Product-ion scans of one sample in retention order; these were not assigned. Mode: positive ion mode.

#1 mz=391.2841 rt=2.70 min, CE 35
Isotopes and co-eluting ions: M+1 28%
strong (>30%): 149.0628 279.0478
medium (5-30%): 167.0139 259.9113 350.1717
weak (<5%): 278.3240 373.0608 259.2953

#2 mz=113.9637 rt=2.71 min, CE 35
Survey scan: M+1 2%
strong (>30%): 72.9862
medium (5-30%): 105.1278 96.0732 86.0238 83.9467 55.9284 87.0842 70.0268
weak (<5%): 82.9561 100.1083 74.0651 84.9599 79.1106 103.1276

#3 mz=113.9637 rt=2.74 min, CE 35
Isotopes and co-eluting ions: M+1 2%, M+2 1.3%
strong (>30%): 72.9247
medium (5-30%): 105.0044 83.9867 97.0500 71.9410 86.0618 79.0072
weak (<5%): 70.0068 73.9522 102.9509 84.9530 80.0422

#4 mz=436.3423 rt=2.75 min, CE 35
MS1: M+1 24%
strong (>30%): 390.9253

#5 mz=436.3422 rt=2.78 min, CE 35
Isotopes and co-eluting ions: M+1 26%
strong (>30%): 391.0584
medium (5-30%): 390.3759
weak (<5%): 427.6517 149.0516

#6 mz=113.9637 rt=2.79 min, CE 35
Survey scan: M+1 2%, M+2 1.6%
strong (>30%): 72.9975
medium (5-30%): 97.0282 55.0844 96.1024 104.9383 103.0361 83.9501 70.0225 98.8672 85.9714 84.9860
weak (<5%): 79.1077 57.0431

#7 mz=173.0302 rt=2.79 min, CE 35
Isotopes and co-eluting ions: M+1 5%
strong (>30%): 132.0036
weak (<5%): 150.0117

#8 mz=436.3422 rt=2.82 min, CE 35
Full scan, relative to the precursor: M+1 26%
strong (>30%): 390.9765
weak (<5%): 389.8535

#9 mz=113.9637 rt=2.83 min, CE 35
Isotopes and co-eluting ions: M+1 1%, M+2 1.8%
strong (>30%): 72.9986 92.9528
medium (5-30%): 101.8694 97.0229 104.9866 84.0064 85.9612 55.0314 99.0417 55.9863
weak (<5%): 74.0460 79.0177 87.0893 70.0649

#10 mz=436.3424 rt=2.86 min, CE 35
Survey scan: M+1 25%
strong (>30%): 391.1251
medium (5-30%): 390.4789
weak (<5%): 394.9110 417.8833

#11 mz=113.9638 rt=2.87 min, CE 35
strong (>30%): 72.9667
medium (5-30%): 96.0704 83.9698 97.0189 72.0906 84.9924 73.9398
weak (<5%): 103.1393 79.0415

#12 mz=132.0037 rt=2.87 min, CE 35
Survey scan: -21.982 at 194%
strong (>30%): 88.0014
medium (5-30%): 103.9812 114.0234 110.9687
weak (<5%): 119.9554 91.0356

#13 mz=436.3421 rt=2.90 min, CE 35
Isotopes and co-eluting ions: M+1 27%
strong (>30%): 391.1622

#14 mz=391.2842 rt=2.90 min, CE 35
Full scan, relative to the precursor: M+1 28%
strong (>30%): 149.0870
medium (5-30%): 278.9564 167.0289 349.9227
weak (<5%): 259.7430 278.3158 373.0433 261.0692

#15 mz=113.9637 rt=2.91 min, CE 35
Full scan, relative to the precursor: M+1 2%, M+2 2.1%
strong (>30%): 102.1334 72.9671
medium (5-30%): 83.9724 98.9955 97.0238 85.8943
weak (<5%): 71.8872 87.0776 71.0624

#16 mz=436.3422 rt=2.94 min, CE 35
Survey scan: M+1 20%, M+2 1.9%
strong (>30%): 391.1172
weak (<5%): 394.9166

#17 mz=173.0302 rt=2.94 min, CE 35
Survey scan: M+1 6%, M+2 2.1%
strong (>30%): 132.0155
weak (<5%): 130.8661 150.0342

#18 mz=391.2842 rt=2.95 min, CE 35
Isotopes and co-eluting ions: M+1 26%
strong (>30%): 149.0544 278.9803
medium (5-30%): 167.0091 349.9277
weak (<5%): 278.2222 258.9008

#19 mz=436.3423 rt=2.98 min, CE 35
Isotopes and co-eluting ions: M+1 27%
strong (>30%): 390.9355
weak (<5%): 395.0207

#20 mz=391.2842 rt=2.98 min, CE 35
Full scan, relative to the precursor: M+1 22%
strong (>30%): 149.0376
medium (5-30%): 279.0720 166.9976 260.7589
weak (<5%): 349.9392 259.8635 368.0876 278.3082

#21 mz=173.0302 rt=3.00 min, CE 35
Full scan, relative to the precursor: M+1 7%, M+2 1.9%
strong (>30%): 132.0204
weak (<5%): 149.9749 127.0180

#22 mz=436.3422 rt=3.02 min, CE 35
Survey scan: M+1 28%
strong (>30%): 390.9149

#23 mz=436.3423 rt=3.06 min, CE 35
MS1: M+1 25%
strong (>30%): 390.9324

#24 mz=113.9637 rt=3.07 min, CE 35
strong (>30%): 73.0179
medium (5-30%): 96.0709 105.0999 97.0701
weak (<5%): 57.9682 87.0849 100.1206

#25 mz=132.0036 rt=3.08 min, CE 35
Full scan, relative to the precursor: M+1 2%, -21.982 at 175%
strong (>30%): 88.0691 104.0083
medium (5-30%): 113.9235 119.9063 110.9739
weak (<5%): 90.9931

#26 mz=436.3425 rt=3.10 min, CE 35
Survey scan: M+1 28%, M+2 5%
strong (>30%): 391.0649
weak (<5%): 389.7824

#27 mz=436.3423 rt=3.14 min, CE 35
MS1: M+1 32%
strong (>30%): 391.0441
medium (5-30%): 390.4220

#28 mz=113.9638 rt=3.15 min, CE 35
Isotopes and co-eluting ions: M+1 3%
strong (>30%): 73.0221
medium (5-30%): 83.9923 96.9792 96.0519 105.0687
weak (<5%): 99.0995 86.9918 82.9351 55.9655

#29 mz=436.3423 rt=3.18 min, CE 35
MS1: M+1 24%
strong (>30%): 391.1559

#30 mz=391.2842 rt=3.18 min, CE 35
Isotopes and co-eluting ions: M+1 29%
strong (>30%): 149.0975 279.0385
medium (5-30%): 166.9879 260.7135
weak (<5%): 350.0197 260.0442 278.2414 373.0893

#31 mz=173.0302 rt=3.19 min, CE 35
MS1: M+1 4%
strong (>30%): 131.9704
weak (<5%): 149.8646 154.9208

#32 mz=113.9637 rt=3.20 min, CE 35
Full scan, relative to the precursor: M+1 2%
strong (>30%): 72.9774
medium (5-30%): 96.1178 97.1077 86.1175 104.9444 71.0320 87.8784
weak (<5%): 56.0060 99.9438 84.9601 75.0966

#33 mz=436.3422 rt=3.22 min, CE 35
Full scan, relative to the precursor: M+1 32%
strong (>30%): 391.0246
medium (5-30%): 390.2940
weak (<5%): 279.0190

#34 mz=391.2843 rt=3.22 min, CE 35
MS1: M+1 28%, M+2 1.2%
strong (>30%): 149.0736
medium (5-30%): 279.1501 167.1130 349.7112
weak (<5%): 259.8264 372.9344 258.9030 261.2042

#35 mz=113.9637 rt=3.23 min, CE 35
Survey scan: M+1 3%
strong (>30%): 72.9567
medium (5-30%): 86.0614 72.0096 56.0827 100.1140
weak (<5%): 70.0952 97.0530 95.9474 79.0695 85.0719

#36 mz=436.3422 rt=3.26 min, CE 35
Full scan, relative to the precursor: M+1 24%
strong (>30%): 391.0917
medium (5-30%): 390.3199
weak (<5%): 417.8276 149.1078

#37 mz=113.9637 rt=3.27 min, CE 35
strong (>30%): 72.9464
medium (5-30%): 72.0229 70.0643 84.0243 104.9828 86.0761 98.9349 97.0518
weak (<5%): 74.0676 87.0294 95.8813

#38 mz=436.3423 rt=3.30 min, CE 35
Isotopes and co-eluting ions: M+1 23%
strong (>30%): 390.9133
weak (<5%): 418.1942

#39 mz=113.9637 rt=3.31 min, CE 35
strong (>30%): 72.9563 96.0893
medium (5-30%): 71.9160 86.0496 83.9674 105.0220 97.0066 103.0551
weak (<5%): 95.0385 51.9597 71.0284 57.0538

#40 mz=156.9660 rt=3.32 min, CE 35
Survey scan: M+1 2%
strong (>30%): 94.9489
medium (5-30%): 112.8882 116.0167 126.9935
weak (<5%): 139.0912 111.0236 128.9587 98.9904

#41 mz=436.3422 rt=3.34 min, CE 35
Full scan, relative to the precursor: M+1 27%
strong (>30%): 391.0488
medium (5-30%): 390.2672
weak (<5%): 394.7863

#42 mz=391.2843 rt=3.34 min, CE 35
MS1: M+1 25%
strong (>30%): 149.1006 278.9093
medium (5-30%): 167.0719
weak (<5%): 349.9025 372.9878

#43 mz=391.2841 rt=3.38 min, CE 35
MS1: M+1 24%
strong (>30%): 149.0422 278.9756
medium (5-30%): 167.0438
weak (<5%): 349.9719 373.0898

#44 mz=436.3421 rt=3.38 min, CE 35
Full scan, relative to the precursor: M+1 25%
strong (>30%): 391.1515
medium (5-30%): 390.4328
weak (<5%): 394.7343

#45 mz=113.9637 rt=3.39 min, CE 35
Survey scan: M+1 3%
strong (>30%): 73.0572
medium (5-30%): 97.0476 104.9389 55.0014 83.9216 84.9577 102.9937 79.1059 69.9915
weak (<5%): 55.9875 75.8909 68.9470 81.9426 94.9179

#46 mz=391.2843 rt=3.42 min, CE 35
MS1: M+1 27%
strong (>30%): 149.0688 278.9716
medium (5-30%): 167.0539
weak (<5%): 349.9001

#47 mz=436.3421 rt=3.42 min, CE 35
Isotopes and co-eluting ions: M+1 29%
strong (>30%): 391.0911 390.4699
weak (<5%): 395.3528 149.1028 417.7462

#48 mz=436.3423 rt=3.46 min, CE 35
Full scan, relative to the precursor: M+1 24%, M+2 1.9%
strong (>30%): 390.9921
weak (<5%): 395.4180 394.6601

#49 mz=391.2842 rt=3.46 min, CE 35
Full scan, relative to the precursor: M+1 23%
strong (>30%): 149.0163 278.9858
medium (5-30%): 167.0561 260.2679 260.9148
weak (<5%): 349.8200 344.9507

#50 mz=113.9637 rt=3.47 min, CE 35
strong (>30%): 72.9764 105.0669
medium (5-30%): 96.1087 97.0636 84.8795 83.9693 85.9921 72.0289
weak (<5%): 51.9537 67.8999 106.0630 97.8855 91.0229 83.0245

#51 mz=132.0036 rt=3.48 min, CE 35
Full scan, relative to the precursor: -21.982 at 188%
strong (>30%): 88.0663
medium (5-30%): 104.0732 114.0628 110.9249
weak (<5%): 90.9922 116.8610 120.1268 86.0907

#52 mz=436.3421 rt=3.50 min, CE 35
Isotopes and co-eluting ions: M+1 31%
strong (>30%): 391.1163
medium (5-30%): 390.4038
weak (<5%): 394.9843

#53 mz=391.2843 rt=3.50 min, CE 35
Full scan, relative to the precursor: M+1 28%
strong (>30%): 149.0283 278.9662
medium (5-30%): 166.9301 349.8641
weak (<5%): 344.9232 381.9196

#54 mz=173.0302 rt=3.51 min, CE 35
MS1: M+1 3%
strong (>30%): 132.0115
weak (<5%): 127.0031 149.9675 143.0685

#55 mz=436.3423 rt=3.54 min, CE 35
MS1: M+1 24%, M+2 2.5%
strong (>30%): 390.9743

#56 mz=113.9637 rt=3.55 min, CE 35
strong (>30%): 73.0452
medium (5-30%): 96.0645 86.0077 97.0348 104.8941 98.9816 88.9461
weak (<5%): 100.9832

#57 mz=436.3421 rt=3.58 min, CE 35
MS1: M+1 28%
strong (>30%): 390.9983
medium (5-30%): 390.2460
weak (<5%): 149.1012 417.8796

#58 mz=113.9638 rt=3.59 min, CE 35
strong (>30%): 72.9573
medium (5-30%): 83.8952 71.9888 98.8588 86.0366 70.0981 104.9941 97.0411 103.0070 96.0907
weak (<5%): 79.0970 68.8849 90.9665

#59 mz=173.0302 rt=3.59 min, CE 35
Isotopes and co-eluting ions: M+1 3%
strong (>30%): 132.0654
weak (<5%): 126.9932 150.0332 142.9679

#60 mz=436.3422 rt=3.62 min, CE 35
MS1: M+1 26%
strong (>30%): 391.1135
weak (<5%): 394.8207

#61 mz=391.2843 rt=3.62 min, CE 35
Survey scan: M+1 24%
strong (>30%): 149.0963 278.8668
medium (5-30%): 166.9891 349.8382
weak (<5%): 373.1909

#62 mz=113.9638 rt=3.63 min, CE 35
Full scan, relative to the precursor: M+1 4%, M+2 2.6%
strong (>30%): 73.0359
medium (5-30%): 95.9968 70.0901 97.0278 56.0537 103.1003
weak (<5%): 85.0113 68.9806

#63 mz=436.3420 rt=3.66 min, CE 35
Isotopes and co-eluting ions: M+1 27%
strong (>30%): 391.0359
medium (5-30%): 390.3463

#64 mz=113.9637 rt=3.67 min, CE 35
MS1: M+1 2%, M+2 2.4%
strong (>30%): 72.9688
medium (5-30%): 105.1037 96.9761 96.0396 84.9373
weak (<5%): 70.0329 103.0558 99.1334

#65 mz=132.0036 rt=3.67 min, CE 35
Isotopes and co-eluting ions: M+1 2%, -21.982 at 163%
strong (>30%): 88.0859
medium (5-30%): 103.9164 114.0214 110.9831
weak (<5%): 117.0004 90.9445 120.0736 86.0139

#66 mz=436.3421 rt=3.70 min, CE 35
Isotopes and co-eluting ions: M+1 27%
strong (>30%): 391.0928
medium (5-30%): 390.4088
weak (<5%): 278.8863 394.6694

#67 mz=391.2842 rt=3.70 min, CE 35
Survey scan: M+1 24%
strong (>30%): 149.0385 279.0358
medium (5-30%): 167.0524 260.0728 260.8811 349.9899
weak (<5%): 372.6623

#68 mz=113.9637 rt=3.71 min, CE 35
strong (>30%): 73.0235 92.9458
medium (5-30%): 73.9530 69.9864 72.0898 91.1081 83.9836 96.9695 103.0815 56.0405 86.1122 81.9431
weak (<5%): 51.9552 87.0994

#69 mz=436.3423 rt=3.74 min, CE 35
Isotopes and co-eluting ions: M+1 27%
strong (>30%): 390.9301

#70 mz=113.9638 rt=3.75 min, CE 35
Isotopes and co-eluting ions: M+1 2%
strong (>30%): 104.9850 96.0449
medium (5-30%): 83.9361 85.9895 86.9318
weak (<5%): 79.0235 55.0754

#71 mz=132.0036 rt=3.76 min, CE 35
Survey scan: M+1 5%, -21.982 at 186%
strong (>30%): 88.0459
medium (5-30%): 103.9279 114.0102 111.0875
weak (<5%): 120.0067 91.0298 122.0548

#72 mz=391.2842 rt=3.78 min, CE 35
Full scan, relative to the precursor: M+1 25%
strong (>30%): 149.1025 279.0894
medium (5-30%): 167.0921 260.1278 260.7799
weak (<5%): 349.9349

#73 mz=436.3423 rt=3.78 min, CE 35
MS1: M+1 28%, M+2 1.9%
strong (>30%): 391.0736
medium (5-30%): 390.2408

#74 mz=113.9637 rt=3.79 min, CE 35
strong (>30%): 72.9512
medium (5-30%): 96.0130 105.0558 70.0570 97.1061
weak (<5%): 74.0046 93.9940 83.9047 103.1326 101.0452 84.9981

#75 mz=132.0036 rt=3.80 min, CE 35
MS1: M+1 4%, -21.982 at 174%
strong (>30%): 88.0048 104.0424
medium (5-30%): 113.8699
weak (<5%): 120.0282 85.9100 116.9520 90.9648 108.8600

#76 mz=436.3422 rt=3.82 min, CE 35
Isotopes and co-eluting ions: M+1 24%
strong (>30%): 390.9936
weak (<5%): 149.0436

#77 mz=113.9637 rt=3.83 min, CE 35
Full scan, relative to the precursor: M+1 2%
strong (>30%): 72.9870
medium (5-30%): 72.0672 86.0583 104.9620 83.9614 96.0995 96.9235 55.9854
weak (<5%): 79.0718 87.1180 55.0702 101.0337 74.1020 103.1136

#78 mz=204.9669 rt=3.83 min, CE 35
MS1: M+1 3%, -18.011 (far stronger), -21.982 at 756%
strong (>30%): 159.0506 176.8725
medium (5-30%): 133.0283 160.9249 189.9430 187.1086 163.9609 149.1375 114.9154
weak (<5%): 144.9795 163.0873 193.2007 196.1529

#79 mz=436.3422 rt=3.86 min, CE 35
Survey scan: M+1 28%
strong (>30%): 390.9118
weak (<5%): 394.8543

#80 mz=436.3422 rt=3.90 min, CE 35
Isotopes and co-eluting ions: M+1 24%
strong (>30%): 391.0723
medium (5-30%): 390.3909
weak (<5%): 149.0094

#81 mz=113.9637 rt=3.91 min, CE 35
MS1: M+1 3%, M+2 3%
strong (>30%): 72.9145
medium (5-30%): 95.9699 105.0455 86.0155 70.0834 72.0133 55.0025
weak (<5%): 87.0900 83.0268 79.0702 98.9361 90.8916

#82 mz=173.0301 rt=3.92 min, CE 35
strong (>30%): 131.9608
medium (5-30%): 143.0313 126.8652
weak (<5%): 150.0627

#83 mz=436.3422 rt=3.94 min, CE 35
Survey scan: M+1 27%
strong (>30%): 390.9322

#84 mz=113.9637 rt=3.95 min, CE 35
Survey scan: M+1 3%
strong (>30%): 72.9288 86.1199 72.0318 104.9957 96.9890 69.9034
medium (5-30%): 83.9422 87.1207 96.1170 91.0433 85.0996 57.9519 66.9881
weak (<5%): 87.9791

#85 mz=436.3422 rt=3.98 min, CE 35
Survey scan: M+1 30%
strong (>30%): 390.9410

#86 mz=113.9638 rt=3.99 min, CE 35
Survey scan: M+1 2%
strong (>30%): 72.9476
medium (5-30%): 86.1099 96.0026 100.1046 104.8797 99.0264 69.9091 97.0275 102.9910 86.9376 55.8951
weak (<5%): 73.9131

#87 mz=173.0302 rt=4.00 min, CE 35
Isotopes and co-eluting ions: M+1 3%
strong (>30%): 131.9653
medium (5-30%): 142.9692 127.0221
weak (<5%): 149.8697 154.9151

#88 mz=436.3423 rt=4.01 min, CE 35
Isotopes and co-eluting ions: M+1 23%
strong (>30%): 391.0719
medium (5-30%): 390.3733 392.0663
weak (<5%): 394.8793 149.1253

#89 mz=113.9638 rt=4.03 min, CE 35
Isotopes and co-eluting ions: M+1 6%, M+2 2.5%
strong (>30%): 72.9862
medium (5-30%): 85.9640 97.0848 85.0604 83.9989 82.0549
weak (<5%): 56.0409 69.0298 56.9320 74.0166 78.9134

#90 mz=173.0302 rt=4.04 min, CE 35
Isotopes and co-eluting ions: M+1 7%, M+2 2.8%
strong (>30%): 131.9850
medium (5-30%): 127.1321 143.0282
weak (<5%): 149.9689 155.0265

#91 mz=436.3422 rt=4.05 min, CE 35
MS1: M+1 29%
strong (>30%): 390.9642
medium (5-30%): 392.0747

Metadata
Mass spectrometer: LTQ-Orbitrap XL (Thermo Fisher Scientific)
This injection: blank injection
Title: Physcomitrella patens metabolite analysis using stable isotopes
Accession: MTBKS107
